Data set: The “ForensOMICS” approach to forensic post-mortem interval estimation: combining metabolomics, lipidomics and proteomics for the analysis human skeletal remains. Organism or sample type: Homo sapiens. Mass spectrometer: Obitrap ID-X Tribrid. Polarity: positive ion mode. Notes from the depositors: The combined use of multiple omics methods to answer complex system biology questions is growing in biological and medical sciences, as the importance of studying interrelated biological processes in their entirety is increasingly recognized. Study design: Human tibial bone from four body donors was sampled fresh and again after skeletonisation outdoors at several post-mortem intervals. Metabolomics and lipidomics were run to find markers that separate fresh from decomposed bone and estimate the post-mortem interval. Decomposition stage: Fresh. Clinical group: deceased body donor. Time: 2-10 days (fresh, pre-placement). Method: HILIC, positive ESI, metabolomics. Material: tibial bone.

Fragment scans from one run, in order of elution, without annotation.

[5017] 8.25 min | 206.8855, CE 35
productMz: [52.9679,67.5807,69.4403,72.6853,103.1713,167.0560,173.4624]
h: [238,192,190,223,203,237,1000]

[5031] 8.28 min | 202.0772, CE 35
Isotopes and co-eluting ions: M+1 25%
productMz: [70.0648,108.0437,135.0650,153.9541,202.0771]
h: [38,29,29,36,1000]

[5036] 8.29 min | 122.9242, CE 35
productMz: [50.0378,58.2481,75.6322,79.4811,92.5096,101.6493,104.7458,104.7503]
h: [845,809,822,891,1000,915,809,991]

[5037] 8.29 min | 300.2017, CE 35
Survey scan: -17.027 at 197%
productMz: [70.0648,72.0805,76.9236,122.0938,152.8371]
h: [733,1000,357,356,444]

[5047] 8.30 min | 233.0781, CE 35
productMz: [58.9554,69.9845,96.9214,97.0295,117.8594,130.0031]
h: [337,373,1000,371,428,416]

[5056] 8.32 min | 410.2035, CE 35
productMz: [70.0649,98.0597,115.0862,126.0544,239.1018,333.3296,356.7712]
h: [782,479,1000,623,582,360,404]

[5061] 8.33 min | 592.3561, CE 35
productMz: [87.0436,89.0593,94.9199,133.0854,149.0415,195.1808,222.9482,285.0772]
h: [605,1000,421,607,364,407,418,380]

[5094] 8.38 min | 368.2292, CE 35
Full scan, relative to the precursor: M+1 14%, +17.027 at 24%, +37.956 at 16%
productMz: [70.0649,85.9941,115.0860,127.0860,135.0170,155.0811,169.1328,172.1074,197.1280,249.9727,368.2285]
h: [1000,255,307,310,314,325,739,703,288,300,319]

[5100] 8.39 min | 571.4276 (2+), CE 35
productMz: [107.8012,113.3824,115.1572,125.3037,126.9125,128.1691,129.1286,131.6145,133.0854,163.4018,165.7365,173.4595,206.4166,208.3875,210.2822,314.3698,319.1525,362.9435,366.2177,701.1603,792.3456,814.8381,927.4755]
h: [109,109,124,140,116,144,138,132,305,189,159,1000,170,147,185,216,192,196,223,218,229,208,232]

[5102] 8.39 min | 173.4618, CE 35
productMz: [50.1911,50.6151,52.7739,58.0260,59.6725,60.4986,64.5130,68.2466,114.0544,116.3732,120.6053,122.3817,147.3425,147.3516,147.3611,147.3799,169.6735,173.4590]
h: [443,432,442,398,447,453,459,410,499,480,438,408,565,887,1000,462,479,977]

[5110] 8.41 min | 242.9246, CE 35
productMz: [55.0178,64.2459,66.2456,71.3856,84.0702,89.8586,95.5376,159.4192,173.4575,191.3688]
h: [252,303,311,325,291,290,294,304,1000,376]

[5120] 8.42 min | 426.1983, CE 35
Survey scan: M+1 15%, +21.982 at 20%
productMz: [70.0648,84.9637,119.9773,134.8747,183.0756,226.1183,254.1126,288.7669,288.7842,325.2769,342.9103,383.8123,406.1361]
h: [1000,149,146,143,221,215,298,167,158,169,146,153,193]

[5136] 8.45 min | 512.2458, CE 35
productMz: [70.0647,73.0108,77.9694,115.0858,235.0338,270.1075,327.2004]
h: [1000,271,308,299,282,292,427]

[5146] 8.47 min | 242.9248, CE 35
productMz: [54.5592,54.5608,57.0467,58.9250,61.3060,90.2573,98.7812,106.1519,122.6972,156.7937,173.4558,173.4651,203.8949]
h: [337,297,342,331,419,381,319,372,378,372,606,1000,340]

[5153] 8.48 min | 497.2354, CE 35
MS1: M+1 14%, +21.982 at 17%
productMz: [70.0648,127.9837,133.9630,143.0374,169.0965,197.0913,244.1281,254.1120,372.4507,497.2346]
h: [716,297,320,296,562,650,712,395,296,1000]

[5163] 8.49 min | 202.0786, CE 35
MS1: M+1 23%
productMz: [67.0344,84.0805,144.1013,202.0771]
h: [36,43,74,1000]

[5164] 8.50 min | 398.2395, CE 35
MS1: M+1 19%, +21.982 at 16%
productMz: [70.0648,75.0007,81.8778,86.0596,171.0756,183.1484,184.9015,274.0100,293.0491,314.9103,353.2173,376.3361,381.2142,398.2403]
h: [1000,298,316,336,726,620,279,307,329,298,586,346,393,505]

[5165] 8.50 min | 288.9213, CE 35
productMz: [57.0697,58.8939,62.0025,74.0597,83.0115,90.9762,129.8468,151.8137,171.1373,184.9137,220.9345,239.1085]
h: [762,312,332,372,366,946,313,292,1000,307,366,338]

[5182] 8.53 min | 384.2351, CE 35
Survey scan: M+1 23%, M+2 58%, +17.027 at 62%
productMz: [70.0647,98.0595,102.0454,129.1019,169.0971,377.9746,384.2350]
h: [136,144,106,111,115,104,1000]

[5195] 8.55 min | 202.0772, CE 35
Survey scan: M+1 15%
productMz: [84.0803,86.0960,102.0909,129.1020,144.1015,153.9117,199.1438,202.0771]
h: [35,38,38,38,39,31,36,1000]

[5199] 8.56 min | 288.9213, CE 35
productMz: [57.0696,82.9156,90.9762,152.9851,171.1375,286.9308]
h: [749,362,1000,282,659,258]

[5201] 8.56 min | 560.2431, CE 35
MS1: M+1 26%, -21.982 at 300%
productMz: [79.9678,99.1205,203.8977,229.1895,253.8184,276.3402,361.1473,362.1797,377.9233,380.6987,418.1681,536.4573,560.2418]
h: [24,27,24,25,28,25,97,76,26,28,77,29,1000]

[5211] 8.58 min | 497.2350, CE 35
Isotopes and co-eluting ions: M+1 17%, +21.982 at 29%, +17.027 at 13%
productMz: [70.0648,150.1257,202.0539,218.1773,254.1125,265.7152,325.1495,335.7683,344.7841,348.2214,379.9160,419.4236,497.2360]
h: [868,256,269,302,713,263,603,319,292,304,267,334,1000]

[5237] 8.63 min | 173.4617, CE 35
productMz: [52.7768,79.2264,84.8889,103.7973,115.5211,147.3274,147.3362,147.3470,147.3563,147.3667,147.3752,159.7710,173.4652]
h: [483,436,423,424,415,434,569,474,1000,572,573,433,772]

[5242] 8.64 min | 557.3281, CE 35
productMz: [87.0437,89.0593,133.0854,155.0813,177.1122,188.1026,225.8806,229.9717,254.1127,374.3109,382.9670,412.8157,450.6957,527.8055,557.3243]
h: [447,1000,728,385,506,343,278,272,334,310,277,264,295,282,611]

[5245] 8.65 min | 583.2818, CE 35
productMz: [88.9821,89.0593,204.0652,223.1145,282.2785,296.1234,367.1612,424.1827,431.0458,461.2768,479.4637,495.2192]
h: [221,273,237,258,328,702,393,1000,296,284,264,533]

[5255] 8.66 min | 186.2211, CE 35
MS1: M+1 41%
productMz: [53.9007,57.0696,70.0649,84.0805,98.9868,129.1017,132.0176,146.8235,186.2211]
h: [451,997,613,1000,452,764,469,512,844]

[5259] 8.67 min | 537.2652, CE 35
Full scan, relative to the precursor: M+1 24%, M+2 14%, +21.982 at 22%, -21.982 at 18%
productMz: [89.0594,118.0590,181.0604,238.0122,242.1500,260.1489,264.2211,273.2722,282.2779,296.1229,339.2020,409.1711,430.7169,448.1826,466.1924,519.2540,537.2625]
h: [967,377,460,371,866,403,494,468,917,715,1000,529,433,445,814,842,538]

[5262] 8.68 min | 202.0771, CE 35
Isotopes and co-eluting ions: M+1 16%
productMz: [56.2917,58.1911,60.3665,65.5749,77.3375,78.2174,99.5227,139.5938,147.3394,147.3484,147.3580,147.3684,147.3771,147.3869,173.4611,195.4880,202.0771]
h: [29,33,34,37,35,39,30,33,35,60,64,46,36,44,78,30,1000]

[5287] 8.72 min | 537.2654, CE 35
productMz: [89.0592,127.0723,128.9331,146.1302,182.9455,248.0488,282.2793,417.6996]
h: [861,611,621,626,660,630,1000,635]

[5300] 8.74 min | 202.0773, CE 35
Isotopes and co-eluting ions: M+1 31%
productMz: [73.0190,102.0910,125.0054,175.8036,202.0771]
h: [39,38,34,33,1000]

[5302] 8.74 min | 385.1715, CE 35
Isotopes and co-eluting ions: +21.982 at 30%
productMz: [70.0648,70.0668,187.1071,270.7475,296.1223,324.3251]
h: [1000,256,803,239,332,819]

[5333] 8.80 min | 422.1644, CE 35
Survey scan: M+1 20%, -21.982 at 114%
productMz: [91.9922,124.1255,129.1003,159.2088,258.8933,369.2408,392.1535,404.1544,422.1645]
h: [52,42,41,45,48,46,138,130,1000]

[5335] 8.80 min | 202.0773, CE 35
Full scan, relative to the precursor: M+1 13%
productMz: [72.0433,103.0342,137.0243,163.8413,202.0770]
h: [32,28,31,30,1000]

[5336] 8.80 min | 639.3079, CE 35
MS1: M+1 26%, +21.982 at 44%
productMz: [97.0359,127.9568,139.0350,143.1039,170.9772,186.1239,219.8687,361.1491,379.1629,435.7567,436.1810,444.8318,454.1942,498.5367,559.7534,621.3018,622.2842]
h: [355,384,351,334,366,382,377,404,883,388,1000,362,791,377,377,445,437]

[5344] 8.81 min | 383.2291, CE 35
productMz: [70.0649,125.9736,149.9918,179.8876,183.1485,205.1839,234.2362,375.0332]
h: [1000,454,402,486,493,417,470,406]

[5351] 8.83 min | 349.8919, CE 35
productMz: [90.9762,159.1142,204.1042,282.9463,347.1604]
h: [1000,179,176,225,192]

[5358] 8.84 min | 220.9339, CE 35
productMz: [53.9512,63.9638,82.9008,88.1070,90.9761,191.2025,208.1379]
h: [519,648,510,621,1000,551,527]

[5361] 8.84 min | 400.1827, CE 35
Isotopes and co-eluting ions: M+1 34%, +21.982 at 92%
productMz: [70.0648,97.8694,114.0542]
h: [1000,256,293]

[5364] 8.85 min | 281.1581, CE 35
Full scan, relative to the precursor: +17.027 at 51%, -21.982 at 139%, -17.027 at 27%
productMz: [72.9813,85.0113,99.1128,192.0323,192.1380,281.1579]
h: [174,224,218,187,174,1000]
